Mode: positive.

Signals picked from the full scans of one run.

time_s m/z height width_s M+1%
1069 490.819 1.5e3 2 27
1069 336.875 8.6e2 2 -
1069 449.795 6.2e2 2 -
1069 334.879 6.1e2 2 -
1069 467.807 5.0e2 3 -
1069 310.879 4.5e2 2 -
1069 453.793 3.6e2 3 -
1069 494.816 3.5e2 2 -
1069 111.018 7.9e2 3 -
1069 102.509 7.0e2 2 -
1069 190.981 6.7e2 2 -
1069 139.926 5.9e2 4 -
1069 141.924 4.9e2 3 -
1069 340.874 4.8e2 2 -
1069 103.509 4.5e2 2 -
1069 192.979 4.4e2 2 -
1069 112.018 4.1e2 3 -
1069 152.955 3.5e2 2 -
1069 104.509 3.0e2 2 -
1069 139.990 2.9e2 2 -
1069 312.891 2.0e2 3 -
1069 140.998 2.0e2 2 -
1069 109.963 2.0e2 3 -
1069 341.892 1.6e2 2 -
1070 143.922 5.1e2 3 -
1070 186.959 3.8e2 12 12
1070 144.984 3.5e2 3 -
1070 223.991 2.5e2 4 -
1071 172.957 7.0e2 3 -
1071 174.957 4.3e2 3 -
1071 131.932 3.9e2 4 -
1071 133.930 2.1e2 3 -
1072 294.864 1.6e2 5 -
1072 158.005 1.5e2 14 -
1072 277.866 1.1e2 7 -
1073 149.955 3.7e2 10 -
1074 128.953 2.5e2 19 -
1074 151.953 2.2e2 10 -
1075 182.984 5.5e2 13 13
1075 154.991 4.7e2 16 -
1075 110.019 4.1e2 14 -
1075 299.893 1.8e2 8 -
1075 303.887 1.5e2 9 -
1075 158.961 6.8e2 19 -
1075 130.968 3.5e2 18 -
1075 111.978 2.0e2 15 -
1076 297.884 1.4e2 9 -
1076 295.885 2.0e2 9 -
1078 142.964 1.4e2 21 -
1079 408.789 1.2e2 8 -
1079 139.967 1.4e2 17 -
1080 299.898 1.1e2 4 -
1080 159.970 1.5e2 13 -
1081 113.961 8.2e2 30 -
1081 287.890 3.6e2 12 -
1081 258.886 3.3e2 18 29
1081 246.865 2.6e2 18 -
1081 363.792 1.5e2 9 18
1081 114.969 1.1e2 23 -
1082 141.956 9.1e2 36 -
